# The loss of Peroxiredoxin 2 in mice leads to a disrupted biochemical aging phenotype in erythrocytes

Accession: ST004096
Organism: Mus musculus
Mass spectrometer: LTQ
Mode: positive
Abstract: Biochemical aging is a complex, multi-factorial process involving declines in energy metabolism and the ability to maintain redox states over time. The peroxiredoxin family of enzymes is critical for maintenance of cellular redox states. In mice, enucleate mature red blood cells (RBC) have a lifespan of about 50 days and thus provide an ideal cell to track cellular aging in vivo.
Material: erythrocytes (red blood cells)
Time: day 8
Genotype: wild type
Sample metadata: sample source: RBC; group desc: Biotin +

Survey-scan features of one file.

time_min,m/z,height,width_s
5.21,459.6,2.5e4,7
5.21,711.0,2.4e4,2
5.21,527.4,1.9e4,7
5.21,520.2,1.8e4,6
5.21,637.5,1.7e4,3
5.21,461.7,1.6e4,3
5.21,815.8,1.5e4,4
5.21,584.4,1.3e4,3
5.21,473.3,2.8e4,6
5.21,666.8,2.5e4,3
5.21,690.4,2.5e4,4
5.21,679.5,2.5e4,2
5.21,765.0,2.3e4,3
5.21,800.3,2.2e4,3
5.21,212.0,1.7e4,2
5.21,741.2,1.7e4,2
5.21,541.3,1.7e4,5
5.21,914.2,1.5e4,4
5.21,577.2,1.5e4,12
5.21,574.8,1.1e4,3
5.22,779.2,6.4e4,2
5.22,235.2,5.5e4,3
5.22,409.3,3.3e4,3
5.22,476.3,1.7e4,3
5.22,530.3,1.7e4,4
5.22,593.5,1.0e4,2
5.23,790.3,5.1e4,2
5.23,408.5,3.5e4,6
5.23,233.4,2.5e4,3
5.23,758.6,2.0e4,4
5.23,558.2,1.8e4,5
5.23,557.4,1.7e4,6
5.23,176.1,1.5e4,3
5.23,566.4,1.4e4,3
5.23,573.4,1.2e4,4
5.23,524.4,7.9e3,3
5.23,113.2,7.0e3,2
5.23,760.5,6.6e4,4
5.23,124.1,3.3e4,4
5.23,772.4,2.6e4,3
5.23,250.2,2.3e4,11
5.23,822.4,2.1e4,2
5.23,232.1,2.1e4,20
5.23,525.4,2.0e4,3
5.23,811.2,1.8e4,3
5.23,553.2,1.7e4,4
5.23,635.6,1.4e4,3
5.24,761.4,6.0e4,1
5.24,242.3,5.6e4,2
5.24,366.3,4.6e4,5
5.24,434.2,4.3e4,3
5.24,834.3,2.9e4,4
5.24,164.3,2.8e4,2
5.24,471.3,2.0e4,9
5.24,554.3,1.6e4,3
5.24,363.1,5.6e4,4
5.24,714.6,4.9e4,2
5.24,667.5,2.4e4,3
5.24,682.0,2.2e4,2
5.24,543.2,2.1e4,6
5.24,266.2,2.0e4,4
5.24,832.5,2.0e4,5
5.24,564.3,1.8e4,5
5.24,133.1,1.7e4,6
5.24,517.4,1.7e4,5
5.24,651.6,1.3e4,9
5.24,664.3,1.3e4,3
5.25,213.2,6.3e4,6
5.25,265.2,5.1e4,2
5.25,245.2,5.0e4,7
5.25,439.2,3.9e4,10
5.25,806.3,3.7e4,2
5.25,686.5,2.1e4,3
5.25,685.4,2.0e4,4
5.25,461.1,1.8e4,5
5.25,734.6,1.5e4,3
5.25,717.4,1.4e4,6
5.25,637.9,1.3e4,2
5.26,590.0,4.0e4,2
5.26,404.2,3.4e4,8
5.26,737.6,3.3e4,3
5.26,548.2,2.2e4,3
5.26,157.2,2.1e4,16
5.26,528.1,2.0e4,6
5.26,430.4,1.9e4,3
5.26,683.2,1.8e4,1
5.26,549.3,1.8e4,5
5.26,571.3,1.8e4,3
5.26,659.6,1.7e4,3
5.26,188.1,1.7e4,4
5.26,708.2,1.5e4,5
5.26,629.4,1.4e4,3
5.26,194.2,1.2e4,2
5.26,276.0,5.4e4,2
5.26,225.2,2.4e4,6
5.26,732.3,2.3e4,3
5.26,556.3,2.2e4,4
5.26,476.4,2.0e4,5
5.26,596.6,1.6e4,3
5.26,452.2,1.5e4,6
5.26,622.3,1.4e4,5
5.26,506.4,1.4e4,3
5.26,728.5,1.2e4,3
5.27,863.0,4.5e4,4
5.27,255.2,4.1e4,3
5.27,267.3,3.7e4,4
5.27,865.0,3.0e4,1
5.27,674.4,2.9e4,3
5.27,287.2,2.8e4,5
5.27,814.5,2.8e4,6
5.27,828.3,2.8e4,3
5.27,178.2,2.4e4,16
5.27,474.1,1.9e4,3
5.27,677.1,1.9e4,4
5.27,536.0,1.6e4,2
5.27,219.3,1.4e4,7
5.27,561.6,1.4e4,4
5.28,344.3,6.6e4,2
5.28,750.3,6.6e4,11
5.28,328.3,4.4e4,4
5.28,829.2,4.2e4,3
5.28,857.5,4.1e4,3
5.28,388.2,3.5e4,15
5.28,739.6,3.4e4,8
5.28,875.6,3.0e4,5
5.28,641.9,2.6e4,3
5.28,874.5,2.6e4,4
5.28,438.3,2.3e4,6
5.28,736.3,1.7e4,6
5.28,521.2,1.3e4,3
5.28,192.1,1.1e4,2
5.29,700.1,5.6e4,5
5.29,754.9,4.4e4,3
5.29,296.3,3.6e4,6
5.29,432.3,3.3e4,5
5.29,572.5,3.3e4,3
5.29,405.6,3.3e4,3
5.29,431.2,3.2e4,2
5.29,749.0,3.0e4,4
5.29,482.1,2.7e4,6
5.29,707.3,1.7e4,3
5.29,758.3,1.4e4,3
5.29,819.8,1.3e4,2
5.29,131.2,1.3e4,6
5.29,424.2,3.8e4,5
5.29,767.7,3.4e4,3
5.29,827.9,3.1e4,4
5.29,788.4,2.5e4,3
5.29,743.6,2.4e4,3
5.29,552.2,2.2e4,10
5.29,680.2,2.2e4,6
5.29,393.1,2.1e4,4
5.29,671.6,1.9e4,3
5.29,599.3,1.2e4,3
5.30,793.3,6.0e4,11
5.30,702.3,5.0e4,7
5.30,334.2,3.8e4,7
5.30,851.2,3.8e4,4
5.30,425.2,3.1e4,8
5.30,270.2,2.8e4,17
5.30,780.4,2.7e4,6
5.30,696.4,2.4e4,4
5.30,494.3,2.3e4,5
5.30,579.1,2.2e4,2
5.30,800.7,1.9e4,3
5.30,623.5,1.8e4,7
5.30,689.4,1.8e4,6
5.30,491.5,1.7e4,6
5.30,840.8,1.4e4,3
5.30,831.0,6.2e4,3
5.30,835.9,5.8e4,4
5.30,432.6,4.8e4,5
5.30,725.5,2.8e4,12
5.30,618.2,2.3e4,7
5.30,744.5,2.2e4,3
5.30,534.4,2.2e4,4
5.30,694.4,2.1e4,2
5.30,695.5,1.9e4,3
5.30,526.2,1.9e4,5
5.30,672.8,1.9e4,5
5.30,516.6,1.3e4,3
5.31,256.3,6.3e4,2
5.31,458.1,5.5e4,2
5.31,723.4,5.3e4,3
5.31,722.5,4.5e4,4
5.31,315.2,4.0e4,8
5.31,828.6,4.0e4,4
5.31,616.3,3.4e4,2
5.31,448.2,2.9e4,12
5.31,701.2,2.9e4,5
5.31,833.5,2.8e4,6
5.31,561.3,2.4e4,5
5.31,887.9,2.4e4,6
5.31,596.2,2.1e4,4
5.31,589.0,2.1e4,4
5.31,639.7,2.0e4,3
5.31,502.3,1.8e4,10
5.31,487.3,1.8e4,9
5.31,705.5,1.8e4,5
5.31,504.3,1.7e4,3
5.31,179.2,1.7e4,18
5.31,771.3,1.5e4,5
5.31,681.2,1.4e4,2
5.32,415.3,5.8e4,2
5.32,244.1,4.8e4,6
5.32,779.2,3.4e4,4
5.32,294.2,2.8e4,6
5.32,528.3,2.7e4,8
5.32,136.2,2.6e4,21
5.32,880.2,2.5e4,3
5.32,672.5,2.4e4,4
5.32,759.3,2.4e4,4
5.32,669.7,2.1e4,5
5.32,708.5,2.0e4,2
5.32,483.2,1.9e4,6
5.32,733.5,1.9e4,7
5.32,903.0,1.8e4,5
5.32,605.4,1.5e4,3
5.32,735.6,1.4e4,5
5.32,392.1,5.7e4,20
5.32,234.1,5.6e4,20
5.32,727.4,4.7e4,4
5.32,171.2,4.2e4,22
5.32,829.6,4.0e4,2
5.32,791.6,4.0e4,5
5.32,532.1,3.7e4,5
5.32,510.2,3.7e4,9
5.32,630.5,3.0e4,2
5.32,781.6,2.9e4,2
5.32,159.2,2.4e4,21
5.32,693.9,2.3e4,6
5.32,652.4,2.3e4,6
5.32,826.7,2.1e4,4
5.32,631.4,2.1e4,3
5.32,118.3,1.5e4,3
5.32,710.9,1.5e4,2
5.32,222.2,1.4e4,7
5.32,143.1,1.3e4,2
5.32,560.4,1.1e4,6
5.33,477.3,4.3e4,3
5.33,446.3,3.8e4,14
5.33,521.7,3.5e4,3
5.33,824.9,2.6e4,4
5.33,904.0,2.3e4,6
5.33,887.1,2.2e4,5
5.33,831.4,1.6e4,5
5.33,677.8,1.3e4,4
5.34,286.2,4.9e4,7
5.34,393.4,3.5e4,7
5.34,811.6,3.2e4,4
5.34,797.5,2.4e4,4
5.34,493.1,2.3e4,4
5.34,838.5,2.2e4,3
5.34,732.1,2.1e4,4
5.34,741.2,2.0e4,3
5.34,662.3,1.9e4,8
5.34,716.7,1.2e4,5
5.34,238.2,1.1e4,3
5.35,511.3,3.7e4,5
5.35,409.4,3.3e4,4
5.35,287.2,3.2e4,2
5.35,269.3,3.2e4,16
5.35,578.4,3.1e4,8
5.35,574.4,2.9e4,4
5.35,734.3,2.7e4,5
5.35,549.4,2.4e4,4
5.35,816.3,2.4e4,5
5.35,536.6,2.4e4,5
5.35,462.1,2.3e4,4
5.35,717.8,2.2e4,2
5.35,514.2,2.1e4,19
5.35,564.4,1.9e4,4
5.35,189.1,1.7e4,6
5.35,868.4,1.4e4,3
5.35,884.7,1.2e4,4
5.35,291.2,6.4e4,4
5.35,872.1,2.4e4,3
5.35,501.3,2.3e4,4
5.35,614.3,2.1e4,5
5.35,499.3,2.0e4,4
5.35,609.3,1.7e4,4
5.35,666.5,1.3e4,2
5.36,785.5,6.2e4,3
5.36,166.1,6.0e4,23
5.36,456.1,5.9e4,2
5.36,506.2,4.1e4,3
5.36,461.3,3.1e4,1
5.36,822.5,2.9e4,3
5.36,481.2,1.9e4,4
5.36,801.2,1.5e4,3
5.36,778.4,6.7e4,10
5.36,790.4,5.3e4,10
5.36,411.7,4.9e4,3
5.36,241.2,3.9e4,7
5.36,646.2,3.5e4,2
5.36,742.3,3.2e4,5
5.36,889.2,2.6e4,3
5.36,825.6,2.3e4,5
5.36,524.2,2.3e4,4
5.36,881.5,1.8e4,3
5.37,788.1,3.6e4,4
5.37,500.0,3.4e4,4
5.37,455.2,3.3e4,7
5.37,734.6,2.7e4,4
5.37,498.2,2.1e4,7
5.37,530.2,1.8e4,3
5.37,650.6,1.3e4,3
5.38,289.3,5.3e4,4
5.38,287.0,4.8e4,3
5.38,708.2,2.7e4,5
5.38,740.4,2.4e4,3
5.38,607.2,1.6e4,5
5.38,679.8,3.3e4,3
5.38,688.9,2.9e4,4
5.38,493.7,2.5e4,2
5.38,621.5,2.4e4,2
5.38,816.8,2.0e4,2
5.38,556.2,1.8e4,11
5.38,839.3,1.8e4,9
5.39,721.5,5.1e4,9
5.39,202.1,3.8e4,20
5.39,254.3,2.3e4,4
5.39,572.5,2.0e4,4
5.39,665.2,1.9e4,10
5.39,620.3,1.8e4,3
5.39,188.2,1.7e4,9
5.39,852.8,1.6e4,4
5.39,499.1,1.4e4,2
5.39,518.3,1.3e4,3
5.39,693.3,1.2e4,2
5.40,390.4,6.8e4,4
5.40,814.6,5.9e4,3
5.40,203.1,4.1e4,23
5.40,717.8,3.6e4,2
5.40,491.3,3.3e4,6
5.40,437.2,3.2e4,4
5.40,578.3,2.5e4,4
5.40,233.2,1.8e4,7
5.40,248.1,1.8e4,2
5.40,603.2,1.7e4,3
5.40,537.9,1.5e4,4
5.40,648.3,1.5e4,3
5.40,663.9,4.1e4,4
5.40,264.2,3.7e4,4
5.40,465.0,3.1e4,5
5.40,843.5,3.1e4,4
5.40,236.2,2.7e4,3
5.40,494.2,2.6e4,10
5.40,578.7,1.8e4,3
5.40,755.3,1.5e4,2
5.41,352.2,5.3e4,2
5.41,743.6,3.5e4,6
5.41,452.2,2.8e4,10
5.41,820.3,2.4e4,5
5.41,838.5,2.2e4,8
5.41,846.2,2.1e4,3
5.41,497.3,1.9e4,7
5.41,492.2,1.9e4,5
5.42,410.2,6.6e4,8
5.42,488.2,6.2e4,4
5.42,489.2,5.9e4,6
5.42,519.6,5.8e4,7
5.42,299.3,5.8e4,17
5.42,316.2,5.1e4,4
5.42,534.4,4.3e4,3
5.42,809.6,2.9e4,2
5.42,493.3,2.8e4,2
5.42,667.3,2.5e4,3
5.42,282.3,2.5e4,14
5.42,693.8,2.3e4,2
5.42,174.2,2.2e4,20
5.42,844.2,2.0e4,5
5.42,714.3,1.0e4,4
5.42,152.2,5.6e4,23
5.42,534.2,5.5e4,3
5.42,453.4,4.4e4,5
5.42,775.6,4.1e4,4
5.42,872.6,2.8e4,2
5.42,533.5,2.4e4,4
5.42,539.4,2.4e4,4
5.42,582.1,2.3e4,3
5.42,158.2,2.1e4,19
5.42,763.3,1.9e4,5
5.42,605.6,1.8e4,6
5.42,267.2,1.8e4,5
5.43,449.3,4.5e4,5
5.43,285.3,4.2e4,6
5.43,114.2,4.1e4,5
5.43,313.2,3.5e4,12
5.43,374.2,3.4e4,4
5.43,838.0,2.6e4,2
5.43,862.4,2.3e4,4
5.43,986.3,1.7e4,4
5.43,830.3,1.6e4,3
5.43,160.3,1.6e4,4
5.43,674.4,1.6e4,5
5.43,902.5,1.3e4,3
5.44,566.2,6.3e4,2
5.44,475.4,5.9e4,2
5.44,439.3,5.5e4,2
